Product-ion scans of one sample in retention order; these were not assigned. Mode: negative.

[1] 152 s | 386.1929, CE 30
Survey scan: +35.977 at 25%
142.9113 100
130.0888 95
265.1586 91
156.0683 78
112.0104 74
153.1037 52
227.0746 42

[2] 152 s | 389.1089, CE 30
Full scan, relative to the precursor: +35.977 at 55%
282.1253 100
351.2125 99
353.2284 87
59.0139 76
155.0633 66
221.0571 44
131.0309 38
157.0825 33
155.0760 25
139.0536 23
234.0872 20
134.0406 15

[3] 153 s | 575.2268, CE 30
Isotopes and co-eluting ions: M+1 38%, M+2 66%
285.1425 100
303.1611 69
59.0218 15

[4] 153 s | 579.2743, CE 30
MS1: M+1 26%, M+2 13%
491.3464 100
521.2925 69
577.4561 58
59.0144 21
491.3287 13

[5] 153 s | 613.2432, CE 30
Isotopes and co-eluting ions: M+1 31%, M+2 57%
555.2855 100
613.2366 17
356.9901 9

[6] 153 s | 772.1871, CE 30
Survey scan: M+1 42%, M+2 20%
734.2150 100
736.2162 96
660.1473 39
772.1782 4
624.1676 4

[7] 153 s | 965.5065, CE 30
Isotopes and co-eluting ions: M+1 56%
965.5097 100
673.3383 1
397.1300 1
929.5273 1

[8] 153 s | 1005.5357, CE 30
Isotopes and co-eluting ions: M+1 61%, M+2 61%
1005.5410 100
965.5105 78
965.4667 5
969.5239 3
965.4514 2
965.6063 2

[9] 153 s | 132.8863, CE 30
132.8837 100
97.9290 25

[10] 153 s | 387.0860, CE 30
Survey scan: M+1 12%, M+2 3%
180.0283 100
351.2297 33
155.0737 33
351.2086 19

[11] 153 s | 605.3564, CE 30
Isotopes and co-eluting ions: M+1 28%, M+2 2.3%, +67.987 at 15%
578.3412 100
490.3277 83

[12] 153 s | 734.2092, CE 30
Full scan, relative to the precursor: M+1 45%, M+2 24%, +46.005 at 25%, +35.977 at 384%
734.2089 100
731.8764 4
124.9961 3
690.1553 2
690.1866 1

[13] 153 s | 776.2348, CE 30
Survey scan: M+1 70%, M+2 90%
740.2602 100
664.1945 50
627.2120 22
628.2357 17
628.2125 17
776.2242 13
628.2615 8
555.1812 6
738.2072 4

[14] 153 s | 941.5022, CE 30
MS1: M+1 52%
941.5058 100
905.5372 1
629.3105 1

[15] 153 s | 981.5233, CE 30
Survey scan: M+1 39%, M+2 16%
981.5198 100
941.5263 4
941.4941 3
681.3761 1
945.4885 1
655.3454 1

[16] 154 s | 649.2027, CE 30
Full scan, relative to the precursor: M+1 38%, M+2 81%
613.2260 100
356.9924 19
535.1800 12
643.1542 11
611.1757 6
531.1783 5
607.1763 4
505.1631 3
611.2092 3

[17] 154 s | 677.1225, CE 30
677.1238 100
565.1309 38
641.1411 29
569.1629 5
609.1419 4
597.1464 3
639.1765 2
597.1659 2
639.2172 1

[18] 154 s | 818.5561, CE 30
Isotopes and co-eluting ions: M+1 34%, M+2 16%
784.5519 100
818.5526 12

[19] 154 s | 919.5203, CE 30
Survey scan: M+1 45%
919.5157 100
883.5488 4
784.5617 1
625.3446 1
649.3562 1
397.1535 1
784.5737 1

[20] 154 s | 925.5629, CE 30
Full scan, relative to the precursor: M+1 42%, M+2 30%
925.5615 100
889.6022 1
887.5599 1
397.1349 1
922.5851 1
919.5309 1

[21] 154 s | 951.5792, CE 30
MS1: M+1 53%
951.5829 100
943.5182 5
915.5904 1

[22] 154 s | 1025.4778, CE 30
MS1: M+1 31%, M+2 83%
951.5859 100
989.4841 82
92.9269 63
971.5381 24
989.5179 12
953.5076 12
315.1915 11
951.5601 10
94.9257 7
989.5375 6
398.1483 5

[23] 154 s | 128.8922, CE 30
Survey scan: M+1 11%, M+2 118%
128.8942 100
41.0051 11

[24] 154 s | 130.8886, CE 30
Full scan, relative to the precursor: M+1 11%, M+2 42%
130.8899 100

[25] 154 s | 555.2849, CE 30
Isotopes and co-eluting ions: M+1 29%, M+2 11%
555.2866 100
225.0063 1

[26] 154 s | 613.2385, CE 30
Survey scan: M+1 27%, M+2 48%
555.2853 100
613.2354 13

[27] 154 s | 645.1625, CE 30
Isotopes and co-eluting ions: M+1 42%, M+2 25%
645.1649 100
533.1717 58
531.1697 56
609.1901 38
607.1852 35
563.1926 6
565.1989 5
503.1736 2
505.1805 2

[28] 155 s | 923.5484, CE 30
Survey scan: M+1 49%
923.5515 100
887.5573 1
887.5925 1
645.1565 1
651.3523 1
533.1694 1
645.1884 1
531.1557 1
607.1896 1

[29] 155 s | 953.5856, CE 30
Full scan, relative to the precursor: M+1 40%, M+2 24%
953.5897 100
945.5411 9
915.6168 1

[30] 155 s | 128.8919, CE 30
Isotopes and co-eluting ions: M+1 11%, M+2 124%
128.8945 100

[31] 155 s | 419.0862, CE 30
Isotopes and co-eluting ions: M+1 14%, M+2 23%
112.0403 100
226.0731 7
65.9996 6
180.0317 4

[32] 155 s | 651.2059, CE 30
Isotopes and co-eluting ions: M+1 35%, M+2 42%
615.2333 100
613.2307 37
358.9887 17
607.1837 11
531.1627 9
533.1608 8
609.1784 8
645.1489 7
609.2061 5
356.9870 5
531.1984 4
397.1324 3

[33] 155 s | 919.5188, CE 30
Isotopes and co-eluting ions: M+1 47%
919.5256 100
883.5551 1
379.1353 1
883.5273 1

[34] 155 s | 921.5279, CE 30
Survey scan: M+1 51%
921.5353 100
919.5346 2
918.6104 1
885.5607 1
607.3284 1
885.5372 1

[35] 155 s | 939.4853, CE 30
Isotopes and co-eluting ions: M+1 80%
939.4897 100
921.5427 8
647.3252 3
397.1341 1
379.1286 1

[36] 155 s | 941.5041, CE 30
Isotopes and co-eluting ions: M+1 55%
941.5102 100
905.5305 1

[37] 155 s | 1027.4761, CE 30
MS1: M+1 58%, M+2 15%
945.5374 100
991.4813 7
909.5568 5
94.9247 4
991.5239 3

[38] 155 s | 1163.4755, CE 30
1163.4852 100
555.2848 83

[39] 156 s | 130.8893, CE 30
130.8903 100

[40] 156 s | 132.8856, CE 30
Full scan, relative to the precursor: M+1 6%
132.8856 100
97.9321 14

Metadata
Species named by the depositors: Galaxea fascicularis, Clavularia inflata
Acquired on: ABI Sciex 6600 TripleTOF
This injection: method: HILIC, negative mode; material: whole coral holobiont; treatment: control (27 °C); time: 72 h
Study: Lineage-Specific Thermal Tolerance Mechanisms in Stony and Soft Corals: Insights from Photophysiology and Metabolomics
